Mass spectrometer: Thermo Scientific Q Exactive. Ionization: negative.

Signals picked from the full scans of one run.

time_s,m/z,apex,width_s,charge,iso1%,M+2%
657,240.964,6.5e4,60,-,-,-
663,216.900,1.1e5,20,-,-,-
666,276.054,1.5e5,17,-,-,-
666,284.051,6.6e4,47,-,-,-
667,265.044,3.8e5,13,1,11,-
667,238.025,2.4e5,19,-,-,-
667,202.048,2.2e5,38,1,11,-
667,181.063,1.4e5,16,-,-,-
667,580.160,1.4e5,10,1,29,-
667,405.104,1.1e5,14,1,20,-
667,140.964,1.1e5,9,-,-,-
667,399.087,9.6e4,17,1,23,-
667,240.022,7.2e4,22,-,-,-
667,216.043,6.9e4,13,-,-,-
667,314.011,5.4e4,26,-,-,-
667,481.090,5.1e4,17,-,-,-
667,125.855,4.7e4,10,-,-,-
667,356.028,4.4e4,17,-,-,-
667,435.063,4.3e4,16,-,-,-
667,586.177,4.2e4,10,-,-,-
667,354.032,4.1e4,7,-,-,-
667,414.129,4.0e4,12,-,-,-
669,119.050,3.6e5,17,1,9,-
669,93.034,2.5e5,19,-,-,-
669,361.140,1.7e5,13,1,22,-
669,459.108,1.6e5,14,1,22,-
669,344.072,6.8e4,34,-,-,-
669,541.110,6.5e4,19,-,-,-
669,278.043,5.9e4,22,-,-,-
669,399.096,5.8e4,11,-,-,-
669,443.131,5.4e4,16,-,-,-
670,278.034,2.5e5,26,1,13,-
670,322.078,1.7e5,23,1,11,13
670,125.944,5.5e4,56,-,-,-
670,107.050,4.1e4,33,-,-,-
671,148.906,1.3e5,46,-,-,-
673,248.973,5.6e4,116,-,-,-
673,193.910,5.4e4,73,-,-,-
674,179.990,3.4e5,10,-,-,-
674,420.059,1.3e5,24,-,-,-
674,236.024,1.2e5,29,1,15,-
674,360.038,9.0e4,24,-,-,-
676,216.901,1.9e5,21,-,-,-
676,140.963,1.3e5,14,-,-,-
676,314.945,8.2e4,30,-,-,-
676,200.934,4.8e4,14,-,-,-
676,156.912,4.3e4,38,-,-,-
677,236.992,1.2e5,49,-,-,-
677,124.984,1.0e5,14,-,-,-
677,203.029,8.4e4,43,-,-,-
677,496.044,5.8e4,23,-,-,-
677,115.003,5.3e4,20,-,-,-
679,234.975,1.4e5,46,-,-,-
679,127.001,7.6e4,55,-,-,-
679,180.923,4.6e4,39,-,-,-
680,156.990,4.5e5,80,-,-,-
680,283.028,9.7e4,45,-,-,-
680,332.981,7.7e4,39,-,-,-
680,236.971,5.8e4,38,-,-,-
680,94.972,5.4e4,112,-,-,-
681,220.996,4.1e5,39,-,-,-
681,299.006,3.6e5,40,1,8,-
681,374.992,3.4e5,19,1,9,-
681,359.014,1.7e5,16,-,-,-
681,202.987,8.7e4,39,-,-,-
681,166.014,8.5e4,41,-,-,-
681,456.995,4.7e4,13,-,-,-
683,210.999,2.0e5,40,1,9,-
683,158.939,1.7e5,24,-,-,-
683,183.004,8.8e4,23,-,-,-
683,122.024,5.1e4,70,-,-,-
683,162.019,4.7e4,82,-,-,-
684,92.975,1.4e5,144,-,-,-
684,356.064,4.6e4,27,-,-,-
684,178.985,4.2e4,20,-,-,-
686,128.035,4.6e5,26,-,-,-
686,132.982,4.3e5,11,-,-,-
686,146.046,1.7e5,8,-,-,-
686,106.041,1.4e5,10,-,-,-
686,148.040,9.1e4,21,-,-,-
686,215.129,5.8e4,7,-,-,-
686,181.014,4.7e4,11,-,-,-
686,82.030,4.3e4,18,-,-,-
687,254.170,4.1e5,7,-,-,-
687,232.050,3.3e5,18,-,-,-
687,90.971,2.3e5,8,-,-,-
687,180.144,2.2e5,17,-,-,-
687,212.059,1.8e5,4,1,25,-
687,432.083,1.5e5,7,-,-,-
687,132.030,1.4e5,7,-,-,-
687,126.019,1.4e5,13,-,-,-
687,360.152,1.2e5,8,-,-,-
687,201.113,1.1e5,7,-,-,-
687,94.030,9.0e4,11,-,-,-
687,156.121,8.9e4,7,-,-,-
687,237.091,8.6e4,7,-,-,-
687,263.016,8.5e4,4,-,-,-
687,336.134,8.1e4,7,-,-,-
687,380.163,7.6e4,7,-,-,-
687,141.030,7.3e4,7,-,-,-
687,182.057,7.3e4,7,-,-,-
687,109.029,7.1e4,6,-,-,-
687,223.024,6.6e4,6,-,-,-
687,130.051,5.8e4,10,-,-,-
687,112.104,5.6e4,6,-,-,-
687,383.137,5.0e4,6,-,-,-
687,395.113,4.7e4,10,-,-,-
687,173.082,4.5e4,10,-,-,-
687,237.950,4.5e4,26,-,-,-
688,259.057,4.4e5,7,-,-,-
688,144.030,4.2e5,10,-,-,-
688,420.104,4.1e5,7,1,15,-
688,199.055,3.1e5,30,1,20,-
688,258.083,2.4e5,18,-,-,-
688,334.137,2.1e5,8,-,-,-
688,232.038,1.9e5,7,-,-,-
688,221.951,1.6e5,10,-,-,-
688,281.039,1.5e5,8,-,-,-
688,108.022,1.5e5,7,-,-,-
688,103.003,1.4e5,17,-,-,-
688,134.061,1.1e5,10,-,-,-
688,182.009,7.5e4,6,-,-,-
688,183.974,6.8e4,8,-,-,-
688,112.937,6.7e4,10,-,-,-
688,234.035,6.3e4,6,-,-,-
688,152.071,6.1e4,6,-,-,-
688,136.007,6.1e4,6,-,-,-
688,294.029,6.1e4,10,-,-,-
688,157.025,5.5e4,11,-,-,-
688,200.968,5.2e4,6,-,-,-
688,335.092,4.7e4,7,-,-,-
688,187.097,4.3e4,7,-,-,-
688,142.014,4.2e4,6,-,-,-
690,117.034,2.3e5,14,-,-,-
690,76.970,2.2e5,7,-,-,-
690,313.119,1.4e5,10,-,-,-
690,108.029,1.0e5,8,-,-,-
690,215.997,9.5e4,16,-,-,-
690,136.040,7.3e4,102,-,-,-
690,150.001,6.1e4,152,-,-,-
690,354.085,6.0e4,11,-,-,-
690,395.082,5.9e4,6,-,-,-
690,145.050,5.2e4,31,-,-,-
690,192.030,4.6e4,10,-,-,-
691,215.837,2.5e5,43,-,-,-
691,281.107,2.4e5,13,-,-,-
691,190.039,2.1e5,16,-,-,-
691,156.064,1.8e5,14,-,-,-
691,99.926,1.6e5,36,-,-,-
691,166.983,1.2e5,47,-,-,-
691,123.858,1.1e5,20,-,-,-
691,349.091,9.7e4,10,-,-,-
691,247.990,9.7e4,21,-,-,-
691,289.108,9.4e4,13,-,-,-
691,100.933,9.2e4,13,-,-,-
691,398.123,9.1e4,16,-,-,-
691,534.151,8.2e4,10,-,-,-
691,315.141,8.1e4,11,-,-,-
691,155.082,7.0e4,10,-,-,-
691,425.123,6.8e4,14,-,-,-
691,327.086,5.8e4,14,-,-,-
691,379.091,5.7e4,13,-,-,-
691,352.213,5.6e4,11,-,-,-
691,560.164,5.4e4,11,-,-,-
691,157.050,5.2e4,24,-,-,-
691,74.024,5.0e4,28,-,-,-
691,172.007,4.4e4,11,-,-,-
691,125.035,4.4e4,85,-,-,-
691,309.170,4.0e4,20,-,-,-
693,214.833,4.4e5,14,-,-,-
693,255.132,3.9e5,10,1,16,-
693,221.800,2.2e5,16,-,-,-
693,233.150,2.0e5,10,-,-,-
693,379.112,1.9e5,7,-,-,-
693,222.015,1.8e5,31,-,-,-
693,254.106,1.7e5,11,-,-,-
693,393.086,1.7e5,10,-,-,-
693,216.830,1.5e5,13,-,-,-
693,331.118,1.4e5,11,-,-,-
693,205.004,1.3e5,10,-,-,-
693,225.795,1.2e5,13,-,-,-
693,236.105,1.1e5,21,-,-,-
693,319.127,1.1e5,11,-,-,-
693,292.033,9.9e4,13,-,-,-
693,236.096,9.7e4,13,-,-,-
693,123.946,9.6e4,17,-,-,-
693,315.113,9.5e4,7,-,-,-
693,200.054,9.3e4,14,-,-,-
693,96.977,8.7e4,29,-,-,-
693,221.154,8.5e4,21,-,-,-
693,114.934,7.6e4,16,-,-,-
693,207.002,7.1e4,7,-,-,-
693,120.020,7.0e4,17,-,-,-
693,415.067,6.4e4,14,-,-,-
693,146.082,6.0e4,11,-,-,-
693,220.971,5.5e4,13,-,-,-
693,210.015,5.2e4,41,-,-,-
693,309.101,4.6e4,11,-,-,-
693,251.097,4.2e4,14,-,-,-
693,341.109,4.1e4,7,-,-,-
693,327.181,4.0e4,20,-,-,-
694,223.798,1.7e5,16,-,-,-
694,205.867,1.5e5,11,-,-,-
694,203.869,1.4e5,14,-,-,-
694,157.098,1.3e5,11,-,-,-
694,132.900,1.1e5,26,-,-,-
694,123.945,1.0e5,14,-,-,-
694,192.061,9.6e4,7,-,-,-
694,137.892,7.3e4,26,-,-,-
694,121.014,6.3e4,27,-,-,-
694,284.267,5.7e4,18,-,-,-
694,137.986,5.6e4,11,-,-,-
694,176.027,5.0e4,19,-,-,-
694,225.051,5.0e4,17,-,-,-
694,295.125,4.6e4,11,-,-,-
694,352.093,4.5e4,6,-,-,-
694,167.071,4.4e4,24,-,-,-
694,130.931,4.2e4,19,-,-,-
695,135.894,1.8e5,27,-,-,-
695,95.980,1.2e5,27,-,-,-
695,92.928,9.8e4,17,-,-,-
695,217.835,9.7e4,78,-,-,-
695,214.048,7.3e4,13,-,-,-
695,235.181,6.4e4,24,-,-,-
695,111.009,4.7e4,86,-,-,-
695,78.919,4.5e4,40,-,-,-
695,213.186,4.3e4,106,-,-,-
695,208.005,4.3e4,14,-,-,-
695,200.023,4.3e4,13,-,-,-
697,174.030,1.5e5,19,-,-,-
697,116.090,1.0e5,14,-,-,-
697,173.004,8.9e4,20,-,-,-
697,94.925,7.1e4,16,-,-,-
697,139.043,7.1e4,14,-,-,-
697,173.056,6.5e4,6,-,-,-
697,164.035,6.3e4,34,-,-,-
697,329.152,5.6e4,13,-,-,-
697,251.067,5.1e4,8,-,-,-
697,170.082,5.0e4,28,-,-,-
697,110.025,5.0e4,46,-,-,-
697,159.066,4.7e4,40,-,-,-
697,293.015,4.5e4,11,-,-,-
697,255.026,4.1e4,26,-,-,-
698,225.015,2.3e5,31,-,-,-
698,210.931,2.1e5,24,-,-,-
698,171.066,2.1e5,11,-,-,-
698,356.171,1.1e5,24,-,-,-
698,238.067,1.0e5,14,-,-,-
698,114.056,9.4e4,19,-,-,-
698,80.917,5.6e4,44,-,-,-
698,209.934,5.3e4,26,-,-,-
698,173.957,5.3e4,13,-,-,-
698,280.077,4.9e4,13,-,-,-
698,221.104,4.9e4,27,-,-,-
698,136.893,4.8e4,24,-,-,-
700,154.947,2.9e5,29,-,-,-
700,250.981,1.6e5,27,-,-,-
700,148.906,1.0e5,7,-,-,-
700,314.053,6.4e4,28,-,-,-
700,85.029,6.0e4,40,-,-,-
700,192.911,4.7e4,20,-,-,-
700,290.037,4.6e4,20,-,-,-
700,180.030,4.1e4,31,-,-,-
700,262.028,4.0e4,11,-,-,-
701,188.905,5.9e4,30,-,-,-
701,252.978,5.8e4,27,-,-,-
703,286.912,7.1e4,20,-,-,-
703,224.056,6.2e4,10,-,-,-
703,232.924,6.2e4,17,-,-,-
704,201.049,6.6e4,26,-,-,-
704,130.135,6.1e4,47,-,-,-
704,125.945,4.7e4,13,-,-,-
707,195.906,1.2e5,27,-,-,-
708,165.019,2.7e5,13,1,9,-
708,278.000,2.7e5,29,-,-,-
708,99.006,2.6e5,31,-,-,-
708,236.953,2.4e5,20,-,-,-
708,196.994,2.0e5,26,-,-,-
708,187.097,1.4e5,9,-,-,-
708,313.931,1.3e5,13,1,28,-
708,181.009,1.2e5,17,-,-,-
708,148.906,9.3e4,13,-,-,-
708,272.883,8.9e4,16,-,-,-
708,320.047,7.5e4,12,-,-,-
708,204.970,5.6e4,16,-,-,-
708,240.964,5.0e4,10,-,-,-
708,246.981,4.3e4,16,-,-,-
708,176.983,4.1e4,7,-,-,-
710,256.995,8.1e4,13,-,-,-
710,140.964,7.4e4,25,-,-,-
710,143.991,5.4e4,20,-,-,-
710,193.910,5.1e4,23,-,-,-
710,118.969,4.7e4,29,-,-,-
711,347.140,7.1e4,9,-,-,-
713,72.009,4.9e4,30,-,-,-
713,326.049,4.5e4,6,-,-,-
714,73.029,4.5e5,112,-,-,-
714,348.139,3.1e5,11,1,12,-
714,285.001,2.4e5,7,-,-,-
714,312.988,1.5e5,24,-,-,-
714,225.053,9.5e4,7,-,-,-
716,131.044,2.5e5,4,-,-,-
716,73.020,1.7e5,4,-,-,-
716,160.089,1.3e5,11,-,-,-
716,407.136,7.5e4,17,-,-,-
716,145.030,7.3e4,9,-,-,-
716,303.158,6.3e4,20,-,-,-
716,141.070,6.1e4,14,-,-,-
716,469.224,5.9e4,10,-,-,-
716,265.002,5.7e4,11,-,-,-
716,115.939,5.5e4,26,-,-,-
716,240.155,5.4e4,17,-,-,-
716,534.222,5.1e4,11,-,-,-
716,123.858,4.6e4,20,-,-,-
716,123.946,4.6e4,11,-,-,-
717,72.993,4.4e5,31,-,-,-
717,470.227,3.2e5,14,-,-,-
717,158.939,1.6e5,18,-,-,-
717,247.947,1.6e5,20,-,-,-
717,475.133,9.3e4,10,-,-,-
717,331.096,5.5e4,14,-,-,-
718,120.056,2.2e5,6,-,-,-
718,382.145,9.4e4,20,-,-,-
718,283.141,8.7e4,11,-,-,-
718,207.058,7.1e4,10,-,-,-
718,196.025,5.2e4,8,-,-,-
718,217.105,4.5e4,14,-,-,-
720,143.023,3.7e5,38,-,-,-
720,212.834,2.5e5,32,-,-,-
720,185.154,2.1e5,15,-,-,-
720,334.127,1.9e5,28,-,-,-
720,425.068,7.0e4,13,-,-,-
720,223.798,6.4e4,11,-,-,-
720,261.083,5.8e4,11,-,-,-
720,205.039,5.1e4,29,-,-,-
721,74.044,4.2e5,7,-,-,-
721,214.833,2.3e5,31,-,-,-
721,401.115,1.7e5,24,-,-,-
721,120.045,1.2e5,7,-,-,-
721,301.151,1.1e5,10,-,-,-
721,216.830,1.1e5,19,-,-,-
721,222.053,9.2e4,14,-,-,-
721,116.031,8.6e4,10,-,-,-
721,246.065,6.5e4,15,-,-,-
721,258.073,6.5e4,22,-,-,-
721,185.102,5.9e4,6,-,-,-
721,86.024,5.8e4,11,-,-,-
721,220.153,5.1e4,32,-,-,-
723,118.000,3.7e5,6,-,-,-
723,222.943,1.9e5,6,-,-,-
723,205.051,1.3e5,22,-,-,-
723,129.092,1.2e5,119,-,-,-
723,71.013,7.7e4,36,-,-,-
723,224.056,7.1e4,18,-,-,-
724,118.082,3.8e5,7,-,-,-
724,74.003,3.8e5,7,-,-,-
724,123.092,3.6e5,10,-,-,-
724,281.107,2.6e5,24,-,-,-
724,205.867,1.4e5,15,-,-,-
724,267.000,8.4e4,8,-,-,-
724,116.034,7.8e4,7,-,-,-
724,403.086,7.4e4,28,-,-,-
724,343.074,6.9e4,14,-,-,-
725,73.029,4.4e5,6,1,8,-
725,275.108,1.2e5,19,-,-,-
725,249.068,1.1e5,33,-,-,-
725,221.155,9.6e4,14,-,-,-
725,200.087,6.3e4,32,-,-,-
727,166.997,3.8e5,8,-,-,-
727,167.135,3.3e5,7,-,-,-
727,105.072,2.7e5,10,-,-,-
727,148.997,2.6e5,12,-,-,-
727,184.153,2.2e5,7,-,-,-
727,219.046,2.2e5,28,-,-,-
727,149.113,2.1e5,11,-,-,-
727,370.934,1.9e5,15,-,-,-
727,277.087,1.8e5,25,-,-,-
727,402.107,1.3e5,22,-,-,-
727,215.032,1.1e5,25,-,-,-
727,281.037,1.1e5,21,-,-,-
727,90.028,1.0e5,24,-,-,-
727,103.031,9.4e4,4,-,-,-
727,73.996,9.3e4,13,-,-,-
727,131.035,8.3e4,11,-,-,-
727,91.003,8.2e4,8,-,-,-
727,484.243,6.7e4,17,-,-,-
728,115.040,4.6e5,128,-,-,-
728,105.004,3.4e5,12,-,-,-
728,479.258,3.2e5,29,-,-,-
728,316.170,3.2e5,17,-,-,-
728,183.993,2.7e5,15,-,-,-
728,370.930,2.7e5,14,-,-,-
728,413.115,1.9e5,19,-,-,-
728,564.232,1.9e5,26,-,-,-
728,222.943,1.9e5,28,-,-,-
728,214.072,1.4e5,24,-,-,-
728,350.155,1.3e5,18,-,-,-
728,136.001,1.1e5,14,-,-,-
728,136.024,1.0e5,18,-,-,-
728,174.037,9.6e4,8,-,-,-
